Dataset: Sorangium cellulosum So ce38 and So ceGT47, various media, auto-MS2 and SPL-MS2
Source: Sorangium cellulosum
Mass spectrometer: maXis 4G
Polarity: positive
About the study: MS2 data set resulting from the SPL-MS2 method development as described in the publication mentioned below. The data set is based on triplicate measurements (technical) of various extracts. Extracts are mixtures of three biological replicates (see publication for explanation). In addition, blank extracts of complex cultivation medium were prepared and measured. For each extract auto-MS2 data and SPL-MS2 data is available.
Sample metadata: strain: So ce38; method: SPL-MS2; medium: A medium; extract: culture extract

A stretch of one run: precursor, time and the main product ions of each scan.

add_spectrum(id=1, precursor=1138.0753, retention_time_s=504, peak_mz=[171.1379,189.1483,239.0923,245.1009,253.1069,257.1008,271.1176,272.1202,273.0973,281.1761,289.1285,307.1387,321.1534,323.1334,324.1366,335.2064,349.2219,399.1634,433.1697,467.2112,469.1907,483.2073], rel=[34,49,15,14,35,25,93,23,21,14,40,100,98,93,20,19,67,16,16,15,24,18])

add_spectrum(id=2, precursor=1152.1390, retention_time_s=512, peak_mz=[161.0805,171.1381,189.1487,239.0923,253.1071,257.1025,269.1018,271.1176,281.1747,287.1115,289.1276,307.1388,321.1542,322.1565,323.1329,337.1488,338.1515,349.2218,350.2252,431.1888,447.1856,467.2090], rel=[14,34,27,11,40,13,15,78,15,22,34,55,100,18,11,76,16,54,11,16,12,10])

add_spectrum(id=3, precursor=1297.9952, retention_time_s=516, peak_mz=[171.1379,189.1487,253.1070,271.1179,272.1196,281.1743,289.1264,307.1379,308.1421,321.1540,322.1569,323.1337,349.2215,350.2248,431.1909,467.2118,627.2831,815.4255,1151.5708,1267.6219,1268.6233,1295.6534], rel=[14,9,18,48,9,8,14,35,6,100,25,6,43,9,15,14,6,7,6,9,7,8])

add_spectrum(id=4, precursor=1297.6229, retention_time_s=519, peak_mz=[171.1378,189.1493,253.1065,257.1015,271.1175,272.1206,281.1735,289.1277,307.1389,321.1539,322.1567,349.2213,350.2249,365.2173,399.1646,431.1904,449.1998,467.2111,481.2262,509.2934,627.2836,1295.6534], rel=[20,13,14,8,38,9,9,12,28,100,18,41,6,7,5,14,5,11,6,12,5,14])

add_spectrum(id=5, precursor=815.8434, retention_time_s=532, peak_mz=[171.1392,189.1503,239.0929,245.1010,253.1066,257.1021,271.1177,272.1232,289.1271,290.1309,293.1235,307.1384,321.1546,322.1577,349.2222,413.1794,431.1902,439.1798,467.2091,481.2274,509.2952,599.2498], rel=[17,15,11,15,32,19,69,9,34,9,14,34,100,19,28,10,17,29,15,16,11,12])

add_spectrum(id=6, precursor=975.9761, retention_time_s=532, peak_mz=[161.0809,171.1384,172.1421,189.1488,239.0917,245.1028,253.1074,254.1091,257.1016,271.1176,272.1218,281.1747,285.1342,289.1277,303.1429,307.1380,308.1406,321.1542,322.1578,349.2223,350.2250,431.1902], rel=[12,52,8,26,14,13,28,6,15,100,13,17,10,49,6,39,10,83,21,24,7,10])

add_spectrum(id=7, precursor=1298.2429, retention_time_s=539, peak_mz=[171.1380,189.1486,257.1020,271.1178,275.1121,281.1745,289.1283,293.1223,303.1433,321.1542,322.1575,337.1489,338.1520,349.2211,350.2237,433.1705,453.1948,469.1879,481.2278,497.2199,657.2914,1165.5870], rel=[6,8,10,15,6,4,4,9,4,100,21,54,8,28,9,4,7,4,7,11,4,5])

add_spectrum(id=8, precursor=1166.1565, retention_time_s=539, peak_mz=[161.0824,171.1382,172.1418,189.1479,253.1067,269.1022,271.1175,272.1200,281.1736,285.1343,289.1305,301.1293,321.1545,322.1557,323.1612,331.2096,337.1490,338.1517,349.2218,350.2268,461.2015,481.2276], rel=[5,24,5,23,5,7,24,5,9,5,6,8,100,21,5,5,49,6,41,7,7,8])

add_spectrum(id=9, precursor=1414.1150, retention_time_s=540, peak_mz=[189.1499,239.0917,253.1064,257.1019,271.1173,289.1278,293.1223,307.1382,321.1530,322.1577,335.2067,349.2212,350.2247,399.1639,417.1745,431.1889,439.1794,453.1949,467.2119,468.2130,613.2681,627.2815], rel=[11,12,31,22,65,24,16,58,100,15,13,61,12,13,23,27,49,27,33,11,12,18])

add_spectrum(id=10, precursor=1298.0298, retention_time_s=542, peak_mz=[161.0808,171.1374,253.1063,257.1017,271.1181,272.1199,275.1134,289.1280,293.1230,303.1424,307.1383,321.1535,322.1566,337.1486,338.1531,349.2204,417.1743,453.1951,481.2245,497.2188,509.2931,657.2953], rel=[10,8,7,14,26,7,15,11,19,15,10,100,21,62,14,50,10,14,8,17,8,8])

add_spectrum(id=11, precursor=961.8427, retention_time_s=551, peak_mz=[189.1492,203.1783,207.1763,217.1954,221.1908,245.0996,253.1058,257.1010,271.1168,272.1228,307.1383,315.2688,321.1540,349.2214,405.3483,423.3615,424.3643,425.3675,441.3712,442.3749,599.3942,600.3981], rel=[12,13,16,17,15,13,23,11,54,10,25,14,22,11,13,89,49,18,100,38,21,12])

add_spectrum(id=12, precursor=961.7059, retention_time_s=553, peak_mz=[163.0607,203.1795,217.1952,219.1740,221.1896,247.2055,321.0812,339.0914,383.3302,405.3506,406.3530,423.3615,424.3640,425.3680,441.3721,442.3747,443.3774,581.3822,599.3926,600.3953,617.4030,959.5238], rel=[7,9,7,5,7,5,8,5,5,13,6,92,34,6,100,37,6,5,20,8,5,9])

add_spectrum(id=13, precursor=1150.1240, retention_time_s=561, peak_mz=[171.1382,189.1491,253.1072,271.1173,272.1205,281.1746,285.1332,289.1283,303.1432,307.1381,321.1546,322.1575,349.2217,350.2243,431.1885,481.2254], rel=[18,12,7,23,3,7,3,6,7,4,100,14,33,7,5,5])

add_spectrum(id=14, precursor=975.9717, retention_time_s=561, peak_mz=[161.0803,171.1383,189.1483,245.1016,253.1076,257.1024,271.1184,272.1193,281.1757,289.1272,290.1303,303.1444,307.1364,321.1545,322.1570,335.2042,349.2218,350.2259,399.1613,413.1811,431.1927,467.2090], rel=[6,30,14,15,31,9,57,8,16,18,7,6,16,100,20,8,47,6,6,7,7,7])

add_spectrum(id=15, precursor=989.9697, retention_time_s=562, peak_mz=[161.0819,171.1380,172.1411,187.0968,189.1500,217.1058,253.1057,271.1170,272.1209,281.1745,285.1325,289.1274,303.1415,304.1453,321.1541,322.1585,331.2083,349.2220], rel=[9,34,7,5,14,7,5,27,5,11,7,10,9,5,100,15,4,31])

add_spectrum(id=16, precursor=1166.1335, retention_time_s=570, peak_mz=[161.0801,171.1383,189.1486,269.1021,271.1179,272.1193,281.1744,289.1290,301.1258,303.1434,321.1537,322.1556,323.1587,337.1489,338.1525,349.2215,350.2238,461.2004,463.2152,497.2207,943.5250,944.5352], rel=[8,34,15,11,24,5,10,7,6,6,100,22,5,52,15,35,13,6,5,7,6,6])

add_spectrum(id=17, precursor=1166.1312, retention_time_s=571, peak_mz=[161.0812,171.1382,189.1484,253.1080,269.1024,271.1171,281.1752,285.1326,287.1127,289.1279,301.1277,303.1436,321.1541,322.1573,337.1483,338.1533,349.2214,350.2250,461.1992,497.2206,943.5216,944.5260], rel=[5,31,20,6,6,25,5,5,5,7,9,7,100,17,63,12,41,8,5,5,5,7])

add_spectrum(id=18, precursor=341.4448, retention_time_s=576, peak_mz=[156.0802,158.0599,172.0758,182.0620,196.1132,198.0916,200.0705,202.0861,210.1282,214.0862,217.0972,240.1019,264.1742,266.1901,268.2061,278.1876,280.2056,282.1860,306.1835,324.1957,325.1983], rel=[5,8,5,4,7,3,20,10,4,4,11,3,6,4,17,3,5,9,4,100,22])

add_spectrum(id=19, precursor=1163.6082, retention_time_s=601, peak_mz=[199.1694,200.1742,217.1799,245.1027,253.1073,257.1003,271.1177,287.0815,289.1275,303.1438,307.1380,309.2055,321.1540,322.1583,337.1493,349.2244,363.2370,377.2515,431.1900,467.2115,481.2273,1163.6001], rel=[44,7,32,8,16,8,40,9,12,7,12,9,100,11,22,11,7,16,10,8,8,10])

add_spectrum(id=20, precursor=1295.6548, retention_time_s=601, peak_mz=[199.1700,217.1804,243.0875,245.1013,253.1066,257.1027,271.1175,272.1223,275.1128,289.1279,293.1211,307.1378,321.1539,322.1562,363.2375,377.2528,403.1598,431.1897,439.1805,440.1820,467.2096,481.2260], rel=[24,26,7,10,19,8,33,6,10,19,6,21,100,17,7,26,6,15,21,6,9,10])

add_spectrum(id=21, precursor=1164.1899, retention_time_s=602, peak_mz=[199.1696,200.1725,217.1805,218.1853,245.1013,253.1070,257.1016,271.1173,272.1208,289.1282,303.1455,307.1386,309.2044,321.1545,322.1572,363.2379,377.2519,378.2552,417.1760,431.1904,449.2000,467.2112], rel=[47,8,47,6,5,16,8,61,7,18,9,24,11,100,16,5,26,7,5,11,5,10])

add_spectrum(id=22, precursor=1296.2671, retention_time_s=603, peak_mz=[199.1699,217.1798,243.0877,253.1072,257.1016,271.1176,272.1215,275.1122,289.1284,293.1217,307.1382,308.1422,309.2061,321.1541,322.1574,363.2373,377.2524,403.1594,431.1893,439.1802,440.1827,467.2110], rel=[27,33,8,10,9,41,6,6,11,9,27,6,5,100,20,8,31,6,14,27,7,14])

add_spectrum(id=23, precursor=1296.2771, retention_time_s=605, peak_mz=[189.1485,199.1696,217.1803,245.1016,253.1062,257.1023,271.1181,289.1280,307.1391,308.1407,321.1542,322.1576,349.2218,363.2387,377.2515,399.1673,431.1896,439.1802,467.2110,481.2292,1149.5906,1163.6112], rel=[6,17,9,6,7,7,36,12,20,6,100,13,11,8,14,6,7,18,11,5,7,6])

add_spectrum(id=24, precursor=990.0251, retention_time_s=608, peak_mz=[161.0809,171.1386,189.1487,217.1067,253.1074,271.1169,272.1209,281.1736,285.1319,289.1273,303.1426,321.1539,322.1577,331.2102,349.2202,481.2275,509.2991,829.4406,830.4442,941.5110,942.5137,943.5174], rel=[7,50,31,5,6,37,8,5,6,6,6,100,14,5,38,5,5,8,5,16,5,5])

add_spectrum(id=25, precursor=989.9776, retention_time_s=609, peak_mz=[161.0810,171.1383,172.1431,189.1488,190.1528,217.1070,227.0909,253.1074,271.1180,281.1743,285.1338,289.1281,303.1432,321.1541,322.1567,349.2222,350.2261,829.4388,941.5135,942.5210], rel=[5,34,3,16,4,4,3,5,29,10,4,5,13,100,12,27,4,4,6,5])

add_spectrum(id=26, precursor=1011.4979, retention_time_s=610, peak_mz=[322.1550,323.1590,402.1252,403.1362,1011.4966], rel=[5,6,8,6,100])

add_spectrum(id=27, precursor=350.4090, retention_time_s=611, peak_mz=[156.1027,175.1485,176.1493,203.1438,221.1538,222.1568], rel=[6,19,8,29,100,19])

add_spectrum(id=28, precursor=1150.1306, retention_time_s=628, peak_mz=[161.0825,171.1379,189.1485,190.1533,217.1072,227.0902,253.1067,271.1173,272.1194,281.1743,285.1331,289.1290,303.1444,321.1541,322.1570,323.1607,349.2217,350.2243,431.1908,441.2442,481.2281,509.2945], rel=[7,22,14,3,3,4,3,27,4,8,5,5,5,100,16,6,43,9,5,3,5,3])

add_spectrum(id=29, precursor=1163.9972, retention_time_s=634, peak_mz=[161.0830,199.1690,200.1737,217.1797,218.1842,239.0928,253.1069,257.1017,271.1175,272.1223,289.1296,290.1302,303.1436,307.1387,309.2055,321.1534,322.1563,377.2530,378.2521,431.1933,467.2079,639.8740], rel=[8,59,8,62,11,7,29,14,45,10,19,7,9,23,8,100,14,30,10,11,12,7])

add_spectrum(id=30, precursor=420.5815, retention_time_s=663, peak_mz=[147.1188,175.1480,187.1473,189.1631,195.1399,233.1521,261.1846,263.1988,285.2195,303.2319,304.2344,305.2358,320.2582], rel=[6,22,5,7,4,5,4,8,5,100,42,8,6])

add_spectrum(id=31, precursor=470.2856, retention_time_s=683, peak_mz=[325.2139,341.2079,470.2872], rel=[5,13,100])

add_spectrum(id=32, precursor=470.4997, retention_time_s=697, peak_mz=[164.0678,281.2481,284.1631,300.1965,341.2090,342.2130,448.3057,449.3056,468.2676], rel=[9,9,11,11,40,9,100,38,11])

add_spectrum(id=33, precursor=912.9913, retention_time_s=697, peak_mz=[279.1937,301.2150,319.2260,320.2299,430.2936,448.3045,449.3091,450.3119,468.2685,470.2867,471.2897], rel=[3,7,21,8,9,32,11,5,4,100,22])

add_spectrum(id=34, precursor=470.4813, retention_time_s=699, peak_mz=[341.2085,448.3031,449.3063,468.2707], rel=[44,100,51,45])

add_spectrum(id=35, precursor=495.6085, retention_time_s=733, peak_mz=[171.1179,181.1011,183.1169,193.1011,195.1173,199.1504,207.1178,209.1316,211.1483,219.1179,221.1330,223.1485,225.1632,233.1327,234.1375,235.1472,237.1651,245.1320,247.1485,249.1642,259.1478,275.1785], rel=[38,40,58,47,43,49,42,45,42,61,40,76,48,59,38,84,39,47,61,100,47,54])

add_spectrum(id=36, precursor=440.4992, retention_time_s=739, peak_mz=[269.1467,289.2172,311.1974], rel=[15,18,100])

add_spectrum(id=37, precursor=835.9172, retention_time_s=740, peak_mz=[156.1013,175.1493,250.1898,263.2007,289.2160,290.2187,291.2227,418.2925,419.2971], rel=[9,4,4,5,100,28,4,38,11])

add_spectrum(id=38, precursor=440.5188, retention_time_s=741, peak_mz=[284.1630,311.1971,418.2910], rel=[42,61,100])

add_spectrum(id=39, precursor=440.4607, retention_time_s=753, peak_mz=[284.1656,311.1967,334.1967], rel=[30,100,39])

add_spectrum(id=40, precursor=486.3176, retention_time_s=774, peak_mz=[357.2401,358.2404,486.3185], rel=[12,4,100])

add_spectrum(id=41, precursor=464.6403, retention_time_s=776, peak_mz=[156.1035,163.1113,169.1230,175.1485,176.1524,177.1276,177.1643,179.1071,181.1226,195.1382,203.1431,209.1543,229.1945,252.1970,263.2004,285.2189,303.2308,304.2348,317.2474,318.2500,335.2580,336.2617], rel=[28,10,29,69,9,17,12,16,16,38,10,10,15,11,13,23,100,32,73,14,36,10])

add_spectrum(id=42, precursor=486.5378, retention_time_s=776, peak_mz=[284.1609,303.2335,315.1965,317.2468,357.2390,358.2433,380.2338], rel=[16,12,9,16,100,22,14])

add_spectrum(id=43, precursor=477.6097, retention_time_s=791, peak_mz=[147.1160,156.1024,175.1499,263.1983,303.2315,304.2361,305.2361,454.2889], rel=[5,6,17,6,100,32,7,6])

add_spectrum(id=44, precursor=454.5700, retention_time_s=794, peak_mz=[284.1619,285.1620,303.2303,304.2371,325.2130,326.2165,327.2216,340.2208,341.1749,432.3105,433.3153,434.3134,449.3326,450.3394,451.7803], rel=[10,4,8,5,52,13,3,3,3,100,28,6,5,3,3])

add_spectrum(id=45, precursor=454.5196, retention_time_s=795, peak_mz=[284.1606,303.2339,325.2134,326.2153,432.3109,433.3107], rel=[15,18,67,15,100,32])

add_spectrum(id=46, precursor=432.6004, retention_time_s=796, peak_mz=[147.1164,156.1020,161.1324,173.1339,175.1482,177.1270,187.1488,188.1550,195.1375,227.1762,263.2012,285.2200,303.2312,304.2349,305.2396], rel=[6,8,4,3,17,5,4,5,3,4,5,8,100,33,5])

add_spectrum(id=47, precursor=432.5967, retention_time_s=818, peak_mz=[147.1182,156.1015,173.1321,175.1488,177.1265,187.1472,233.1553,285.2196,303.2314,304.2357], rel=[8,7,3,12,4,5,4,4,100,19])

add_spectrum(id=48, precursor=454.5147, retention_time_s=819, peak_mz=[164.0688,284.1697,325.2134,326.2144,348.2175], rel=[24,24,100,24,34])

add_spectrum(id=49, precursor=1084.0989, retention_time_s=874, peak_mz=[491.3266,492.3293,509.3346,535.3168,536.3195,553.3282,554.3307,555.3339], rel=[10,3,4,10,3,100,36,7])

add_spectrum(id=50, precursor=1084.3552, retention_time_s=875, peak_mz=[491.3281,492.3321,535.3160,536.3193,553.3284,554.3313,555.3340], rel=[14,5,9,3,100,37,8])

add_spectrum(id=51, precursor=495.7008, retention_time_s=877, peak_mz=[183.1167,195.1159,197.1331,207.1166,211.1473,221.1330,223.1478,225.1639,232.1237,233.1316,235.1479,245.1320,247.1489,249.1637,259.1484,261.1635,287.1797,293.1532,327.2106,342.2316,381.2557,435.3043], rel=[49,56,62,52,43,77,80,45,45,100,55,86,71,70,53,76,68,46,45,64,72,44])

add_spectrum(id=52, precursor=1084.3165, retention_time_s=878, peak_mz=[491.3262,492.3287,509.3371,535.3172,536.3201,553.3282,554.3308,555.3335], rel=[13,5,4,10,3,100,44,11])

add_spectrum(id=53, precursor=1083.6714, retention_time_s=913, peak_mz=[491.3264,492.3315,509.3362,535.3157,536.3199,553.3268,554.3311,555.3331], rel=[11,4,4,7,3,100,34,10])

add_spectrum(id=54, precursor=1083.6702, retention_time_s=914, peak_mz=[491.3262,492.3314,535.3178,536.3220,551.3069,553.3274,554.3314,555.3376,556.3411,727.5382,805.4867,818.9445,1079.7142], rel=[10,4,4,4,4,100,44,10,4,4,3,3,3])

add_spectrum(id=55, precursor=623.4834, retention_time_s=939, peak_mz=[282.2795,623.4840], rel=[5,100])

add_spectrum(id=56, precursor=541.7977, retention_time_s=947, peak_mz=[337.2630,338.2674,349.2620], rel=[100,26,34])

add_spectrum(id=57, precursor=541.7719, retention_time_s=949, peak_mz=[200.1307,337.2635,338.2657,349.2639], rel=[14,100,33,18])

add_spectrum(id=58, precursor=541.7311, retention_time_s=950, peak_mz=[200.1331,205.1957,309.7191,331.2815,337.2624,338.2666,339.2678,349.2631], rel=[15,7,6,8,100,37,7,13])

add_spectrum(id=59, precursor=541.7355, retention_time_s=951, peak_mz=[200.1315,201.1345,205.1958,313.2726,337.2641,338.2668,339.2683], rel=[12,4,5,5,100,29,5])

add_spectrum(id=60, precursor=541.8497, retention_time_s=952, peak_mz=[200.1315,205.1943,313.2728,331.2836,337.2634,338.2664,524.3846,524.8784,525.3771], rel=[10,4,4,4,100,27,4,3,4])

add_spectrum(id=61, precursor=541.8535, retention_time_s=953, peak_mz=[200.1307,331.2829,337.2635,338.2675,353.2626], rel=[10,3,100,25,4])

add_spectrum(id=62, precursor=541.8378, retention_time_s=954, peak_mz=[199.1262,200.1309,201.1364,281.1988,313.2704,337.2631,338.2657], rel=[3,14,4,4,5,100,22])

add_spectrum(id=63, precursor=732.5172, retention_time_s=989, peak_mz=[219.2104,285.2543,304.2997,305.3018,337.2718,362.3041,552.5116,553.5139,559.5070,560.5080,561.5208,570.5220,571.5244,588.5340,589.5364,590.5435,591.4958,592.5009,660.5319,661.5343,711.5421,729.5470], rel=[12,10,28,12,11,20,19,14,22,23,17,41,29,100,53,19,31,19,15,11,10,14])
